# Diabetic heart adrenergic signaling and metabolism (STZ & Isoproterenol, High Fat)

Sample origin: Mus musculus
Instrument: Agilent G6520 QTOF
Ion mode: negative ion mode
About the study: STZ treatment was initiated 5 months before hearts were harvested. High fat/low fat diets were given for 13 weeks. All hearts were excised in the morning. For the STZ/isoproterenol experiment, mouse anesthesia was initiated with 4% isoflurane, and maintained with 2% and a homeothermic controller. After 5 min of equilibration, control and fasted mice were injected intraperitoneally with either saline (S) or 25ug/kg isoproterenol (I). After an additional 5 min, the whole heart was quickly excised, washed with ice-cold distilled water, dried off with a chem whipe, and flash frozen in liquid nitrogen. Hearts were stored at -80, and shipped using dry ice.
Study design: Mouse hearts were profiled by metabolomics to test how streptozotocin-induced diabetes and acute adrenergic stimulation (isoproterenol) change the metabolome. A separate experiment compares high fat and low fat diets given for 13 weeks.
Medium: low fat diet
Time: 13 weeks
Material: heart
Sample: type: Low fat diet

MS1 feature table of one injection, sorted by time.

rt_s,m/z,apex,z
1679,176.886,8.3e2,-
1680,406.143,8.0e2,-
1680,444.113,7.5e2,-
1681,859.500,2.4e3,-
1681,948.471,9.6e2,-
1681,833.524,8.6e2,-
1681,997.484,8.3e2,-
1682,865.543,1.6e3,-
1682,898.485,8.4e2,-
1682,233.030,7.4e2,-
1683,577.114,1.8e3,1
1683,872.539,1.2e3,-
1683,681.135,1.0e3,-
1684,519.087,2.3e3,1
1684,775.122,1.7e3,1
1685,945.454,1.6e3,-
1685,559.447,8.5e2,-
1685,785.471,8.1e2,-
1685,465.272,8.0e2,-
1687,773.123,2.5e3,1
1687,393.229,1.1e3,-
1687,445.210,8.9e2,-
1688,873.519,1.0e3,-
1689,846.521,1.9e3,-
1689,591.144,1.0e3,1
1689,248.959,1.0e3,-
1689,280.221,9.6e2,-
1689,407.252,7.4e2,-
1690,809.491,1.4e3,-
1692,774.502,3.3e3,1
1692,847.514,2.2e3,-
1692,325.015,1.1e3,-
1692,146.019,9.3e2,-
1693,759.534,1.0e3,-
1694,589.144,2.0e3,1
1694,681.127,1.2e3,-
1695,603.931,1.3e3,-
1696,391.269,2.8e3,-
1696,553.170,1.0e3,-
1696,644.475,8.5e2,1
1696,282.239,7.6e2,-
1696,285.084,7.5e2,-
1697,784.473,1.3e3,1
1697,872.532,1.2e3,-
1697,951.491,9.8e2,-
1697,739.476,9.7e2,1
1697,443.221,8.1e2,-
1697,713.165,7.5e2,-
1698,194.897,2.3e3,-
1698,679.130,9.8e2,-
1698,465.279,8.7e2,-
1698,327.216,8.4e2,-
1699,367.226,2.6e3,-
1699,832.542,1.9e3,-
1699,822.532,1.5e3,1
1700,893.574,3.0e3,-
1700,640.184,1.1e3,1
1700,834.503,8.8e2,-
1701,369.224,1.0e3,-
1701,392.272,1.0e3,-
1701,197.797,8.3e2,-
1701,728.498,7.5e2,-
1702,406.138,1.1e3,-
1703,864.539,2.6e3,-
1703,950.488,2.4e3,-
1703,465.110,1.3e3,-
1703,312.896,1.0e3,-
1704,474.238,1.4e3,-
1704,808.514,1.2e3,-
1705,809.502,1.1e3,-
1705,197.795,8.5e2,-
1707,723.468,7.7e2,-
1708,259.905,9.0e2,-
1708,474.738,8.7e2,-
1709,768.503,8.1e2,-
1709,486.235,7.9e2,-
1709,368.229,7.3e2,-
1710,380.959,1.0e3,-
1710,823.531,8.1e2,-
1711,792.546,1.3e3,-
1711,974.486,1.3e3,1
1711,275.094,8.2e2,-
1711,644.474,7.6e2,-
1713,487.258,8.7e2,-
1714,808.527,1.0e3,-
1714,275.091,8.3e2,-
1714,701.472,7.7e2,-
1714,788.742,7.5e2,-
1715,866.540,8.7e2,-
1716,392.272,7.4e2,-
1717,761.502,3.3e3,-
1717,799.517,1.5e3,1
1717,194.898,1.3e3,-
1717,461.240,1.1e3,-
1717,833.539,9.5e2,-
1717,443.221,8.2e2,-
1717,146.020,8.2e2,-
1717,732.487,7.9e2,-
1718,938.965,9.0e2,-
1718,711.192,9.0e2,-
1719,208.059,7.9e2,-
1720,259.909,9.1e2,-
1720,260.904,7.3e2,-
1721,697.146,2.8e3,1
1721,259.906,8.5e2,-
1722,194.895,1.3e3,-
1722,463.250,7.9e2,-
1722,723.471,7.5e2,-
1723,779.460,1.2e3,1
1725,791.518,1.5e3,-
1725,247.031,7.9e2,-
1725,793.537,7.8e2,-
1725,971.468,7.5e2,-
1726,696.148,2.5e3,-
1726,660.174,1.5e3,1
1726,810.489,1.3e3,-
1727,873.515,8.2e2,1
1727,838.515,7.4e2,1
1729,659.171,3.1e3,-
1729,482.232,7.8e2,-
1730,289.043,1.1e3,-
1730,262.991,8.8e2,-
1730,958.189,8.8e2,-
1731,711.198,1.2e3,-
1732,872.546,1.3e3,-
1732,389.288,1.0e3,-
1732,890.525,8.1e2,-
1733,853.242,7.5e2,-
1734,285.081,1.1e3,-
1734,673.220,1.1e3,-
1735,709.198,2.0e3,-
1735,462.738,1.8e3,2
1735,1159.951,1.0e3,1
1735,833.550,7.9e2,-
1736,673.226,1.2e3,1
1736,247.031,8.0e2,-
1736,280.967,7.4e2,-
1737,422.210,1.0e3,-
1738,710.201,1.1e3,-
1738,285.084,9.8e2,-
1738,330.274,7.4e2,-
1739,912.530,3.7e3,-
1739,462.236,2.9e3,1
1739,259.906,8.4e2,-
1740,265.131,1.1e3,-
1740,136.884,8.7e2,-
1742,938.963,9.5e2,-
1742,275.089,7.9e2,-
1742,823.518,7.9e2,-
1743,389.291,1.3e3,-
1744,465.102,1.3e3,-
1744,248.959,1.2e3,-
1744,809.505,1.1e3,-
1747,943.472,2.5e3,-
1747,574.470,8.6e2,-
1747,750.483,8.0e2,-
1747,247.029,7.8e2,-
1748,923.470,3.4e3,-
1748,629.519,1.1e3,-
1749,461.231,2.1e3,2
1749,989.484,9.1e2,1
1749,289.046,7.8e2,-
1750,945.468,1.7e3,-
1750,256.222,9.9e2,-
1752,924.474,1.9e3,-
1752,265.134,8.5e2,-
1752,194.894,8.3e2,-
1753,389.289,1.5e3,-
1753,951.499,1.2e3,-
1753,621.278,1.0e3,1
1753,280.222,7.9e2,-
1754,907.495,2.8e3,1
1754,797.513,9.1e2,-
1754,391.268,9.0e2,-
1754,866.529,7.4e2,-
1755,808.545,1.3e3,-
1757,967.509,1.4e3,1
1757,847.538,1.2e3,-
1757,285.083,1.0e3,-
1757,946.471,7.6e2,-
1758,889.525,2.0e3,-
1759,913.534,1.5e3,1
1759,208.058,7.4e2,-
1763,823.539,7.4e2,-
1767,732.495,1.0e3,-
1767,838.520,8.7e2,-
1767,728.499,7.9e2,-
1768,275.093,7.7e2,-
1768,744.523,7.4e2,-
1769,866.540,9.1e2,-
1770,944.475,1.3e3,-
1770,289.042,1.1e3,-
1770,482.231,1.0e3,-
1770,241.203,7.4e2,-
1771,329.271,2.5e3,-
1771,257.910,1.1e3,-
1771,965.471,8.2e2,-
1772,247.031,9.9e2,-
1773,840.540,9.5e2,-
1774,814.509,1.2e3,-
1774,968.518,7.8e2,-
1776,465.105,1.2e3,-
1777,833.257,7.5e2,-
1779,380.957,8.9e2,-
1779,769.487,8.4e2,-
1781,407.139,7.6e2,-
1782,232.909,9.6e2,-
1786,465.106,1.2e3,-
1786,256.219,1.0e3,-
1786,289.043,9.8e2,-
1786,275.092,9.4e2,-
1786,391.268,8.9e2,-
1787,732.486,1.1e3,-
1787,380.956,7.6e2,-
1788,832.253,2.4e3,1
1788,833.545,7.3e2,-
1789,327.216,8.5e2,-
1789,247.035,8.2e2,-
1791,837.505,2.8e3,-
1791,840.537,1.2e3,-
1791,637.182,7.6e2,-
1791,958.198,7.3e2,-
1792,331.250,1.8e3,1
1792,232.987,8.6e2,-
1792,938.959,7.7e2,-
1794,227.188,9.0e2,-
1795,711.912,8.0e2,-
1796,233.031,1.0e3,-
1796,146.019,7.7e2,-
1796,422.210,7.6e2,-
1797,766.497,1.4e3,1
1797,336.881,8.3e2,-
1798,465.105,1.3e3,1
1799,889.217,7.9e2,-
1799,265.133,7.4e2,-
1801,959.930,1.2e3,-
1804,810.500,8.1e2,-
1805,828.957,1.3e3,-
1807,256.222,1.2e3,-
1809,856.477,2.5e3,1
1810,630.516,1.4e3,-
1812,327.214,8.9e2,-
1812,289.044,8.8e2,-
1812,259.906,8.0e2,-
1812,241.206,7.4e2,-
1815,938.962,9.4e2,-
1815,693.943,7.5e2,-
1817,769.490,9.6e2,-
1818,701.478,8.2e2,-
1819,430.954,7.8e2,-
1819,233.029,7.7e2,-
1820,866.543,8.7e2,1
1823,282.237,8.4e2,-
1824,733.494,8.2e2,-
1824,842.533,8.0e2,-
1826,600.212,1.0e3,-
1826,407.137,9.3e2,-
1826,823.527,8.0e2,-
1827,630.521,1.4e3,-
1828,830.473,7.9e2,-
1828,779.472,7.4e2,-
1830,257.910,1.0e3,-
1832,991.916,9.5e2,-
1833,280.222,7.6e2,-
1834,778.508,7.9e2,-
1834,805.454,7.7e2,-
1835,289.043,8.4e2,-
1835,745.483,7.7e2,-
1836,732.484,1.8e3,-
1836,248.959,1.6e3,-
1836,728.495,1.3e3,-
1836,995.973,1.3e3,-
1836,823.538,9.6e2,-
1837,198.942,1.2e3,-
1837,519.089,8.1e2,-
1840,177.031,7.9e2,-
1842,406.139,2.5e3,-
1842,391.268,7.4e2,-
1843,769.500,1.3e3,-
1844,733.482,8.6e2,-
1847,327.216,1.3e3,-
1847,407.138,1.0e3,-
1847,285.084,1.0e3,-
1849,674.457,1.4e3,-
1850,232.987,9.4e2,-
1851,303.216,7.5e2,-
1852,809.545,1.0e3,-
1852,289.044,9.7e2,-
1853,777.497,8.2e2,-
1854,745.493,8.4e2,-
1857,586.471,1.2e3,-
1857,227.187,7.8e2,-
1857,232.986,7.5e2,-
1857,778.510,7.4e2,-
1858,805.451,9.0e2,-
1858,247.032,8.3e2,-
1859,770.506,1.2e3,-
1860,958.194,8.8e2,-
1861,631.521,8.0e2,-
1861,391.269,7.7e2,-
1861,419.236,7.4e2,-
1862,732.477,1.7e3,-
1862,804.446,1.4e3,-
1862,831.463,7.4e2,-
1863,1121.978,8.7e2,-
1864,841.542,9.1e2,-
1868,792.540,2.5e3,-
1868,854.530,7.6e2,-
1869,823.530,9.6e2,1
1869,259.908,7.8e2,-
1870,285.086,9.0e2,-
1870,120.030,7.9e2,-
1872,825.570,2.5e3,-
1872,768.498,2.3e3,-
1872,793.542,1.6e3,-
1873,465.107,1.2e3,-
1875,289.048,1.0e3,-
1876,327.217,1.5e3,-
1876,830.461,1.1e3,-
1876,289.044,9.4e2,-
1878,747.725,8.2e2,-
1878,711.910,8.2e2,-
1880,233.032,9.2e2,-
1880,772.733,8.7e2,-
1881,991.925,9.2e2,-
1881,550.497,8.5e2,-
1881,767.502,8.2e2,-
1882,777.509,1.9e3,-
1883,232.987,7.9e2,-
1884,856.486,7.9e2,-
1884,798.501,7.5e2,-
1885,805.454,9.1e2,-
1887,826.573,1.6e3,-
1887,275.095,8.6e2,-
1888,742.494,1.3e3,-
1888,701.477,1.1e3,1
1888,284.253,7.7e2,-
1889,732.479,1.8e3,-
1891,769.503,1.3e3,-
1891,830.456,1.1e3,-
1891,849.528,8.8e2,-
1892,759.540,2.0e3,-
1892,316.865,7.8e2,-
1895,601.209,8.4e2,-
1897,733.483,9.8e2,1
1897,684.567,8.0e2,-
1898,443.110,1.5e3,-
1898,830.460,1.1e3,1
1898,729.498,8.2e2,-
1899,673.453,2.8e3,-
1900,430.953,8.2e2,-
1901,146.016,7.5e2,-
1903,758.537,3.8e3,-
1903,233.031,9.9e2,-
1903,854.525,8.7e2,-
1904,744.523,1.8e3,-
1904,256.220,8.9e2,-
1904,232.987,8.5e2,-
1904,779.506,8.3e2,-
1905,742.499,1.6e3,-
1905,282.236,8.2e2,-
1906,695.434,1.3e3,-
1906,257.910,1.0e3,-
1906,280.220,8.2e2,-
1906,316.862,7.8e2,-
1907,760.523,7.3e2,-
1908,770.512,1.2e3,-
1908,208.059,1.0e3,-
1908,849.535,8.2e2,-
1909,700.473,3.0e3,-
1910,745.474,1.3e3,-
1911,797.517,1.9e3,-
1911,146.018,9.3e2,-
1911,753.445,7.4e2,-
1912,600.209,1.3e3,-
1912,285.083,1.3e3,-
1912,479.156,8.4e2,-
1913,1025.324,1.2e3,-
1913,682.557,9.2e2,-
1913,618.549,8.3e2,-
1913,760.510,8.2e2,-
1915,771.496,7.4e2,-
1916,755.459,1.4e3,-
1917,840.539,2.1e3,-
1917,593.545,1.5e3,1
1918,303.215,8.0e2,-
1919,1023.323,1.2e3,1
1919,271.084,8.3e2,-
1919,721.444,7.6e2,-
1921,177.031,7.5e2,-
1922,781.463,1.1e3,-
1923,728.498,1.4e3,-
1923,407.136,1.0e3,-
1923,682.558,9.6e2,1
1923,854.539,8.8e2,-
1924,808.548,3.0e3,-
1924,802.519,1.1e3,-
1924,864.527,1.0e3,-
1924,232.910,8.2e2,-
1925,841.543,1.2e3,-
